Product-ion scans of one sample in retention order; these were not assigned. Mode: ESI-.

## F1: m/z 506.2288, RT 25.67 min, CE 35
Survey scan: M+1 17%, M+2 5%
strong (>30%): 442.2728 476.3372
medium (5-30%): 412.3777 415.3318 419.3697 491.1602
weak (<5%): 262.1773 355.2949 424.3326 444.4384 488.2820

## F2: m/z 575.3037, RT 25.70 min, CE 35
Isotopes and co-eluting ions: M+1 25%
strong (>30%): 531.3392
medium (5-30%): 487.3712 501.3022 513.2780 545.3802
weak (<5%): 557.3466

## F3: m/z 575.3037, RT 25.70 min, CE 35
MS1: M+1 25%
strong (>30%): 532.3314 533.3104
medium (5-30%): 488.3576 489.3569 531.3245 546.5266
weak (<5%): 487.3723 502.2905 503.4315 514.3012 515.3491 547.4953 558.3331 559.3638

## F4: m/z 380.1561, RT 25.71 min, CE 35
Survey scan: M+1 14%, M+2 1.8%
strong (>30%): 308.1827 362.2990
medium (5-30%): 146.0652 263.2167 290.1852
weak (<5%): 161.0859 218.1266 309.3162

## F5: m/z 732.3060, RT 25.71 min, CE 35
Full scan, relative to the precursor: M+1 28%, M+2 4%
strong (>30%): 714.3081
medium (5-30%): 467.3227
weak (<5%): 369.3251 669.3418 696.3442

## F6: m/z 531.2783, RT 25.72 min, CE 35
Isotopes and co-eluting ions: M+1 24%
strong (>30%): 487.4428
medium (5-30%): 457.4044 469.3480 501.3854 513.4233

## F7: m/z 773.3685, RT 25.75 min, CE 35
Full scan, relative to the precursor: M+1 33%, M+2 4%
strong (>30%): 729.4383 730.4059
medium (5-30%): 685.3699 711.4229 755.4608
weak (<5%): 354.2563 557.3147 672.4744 686.4200 699.4112 712.4727 743.4155 756.3979

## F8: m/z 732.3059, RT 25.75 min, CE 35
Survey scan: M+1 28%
strong (>30%): 714.3566
medium (5-30%): 369.3273 467.3020 696.2500
weak (<5%): 387.2691

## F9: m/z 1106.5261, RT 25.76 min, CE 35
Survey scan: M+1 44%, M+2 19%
strong (>30%): 700.5108
weak (<5%): 1086.0078

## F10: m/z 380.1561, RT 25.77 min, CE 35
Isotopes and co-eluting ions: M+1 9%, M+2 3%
strong (>30%): 308.1368 362.2342
medium (5-30%): 146.0977 199.9827 263.0918 290.2686
weak (<5%): 143.0554 161.0040 283.2634 291.2924 337.0682

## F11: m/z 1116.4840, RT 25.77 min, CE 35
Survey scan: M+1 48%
strong (>30%): 1098.5138 1099.5603
medium (5-30%): 1054.6013 1055.3459 1063.4788 1072.5499 1080.5258 1081.4778
weak (<5%): 630.4272 1100.4899

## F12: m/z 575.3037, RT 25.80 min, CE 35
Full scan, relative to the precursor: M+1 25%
strong (>30%): 531.3019
medium (5-30%): 487.3770 532.3069 545.3890
weak (<5%): 488.3754 501.3378 513.3456 557.3461

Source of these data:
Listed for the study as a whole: food metagenome, blank sample
Instrument: LTQ-FT (Thermo Fisher Scientific)
Sample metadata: organism: food metagenome; food: Yogurt
Project: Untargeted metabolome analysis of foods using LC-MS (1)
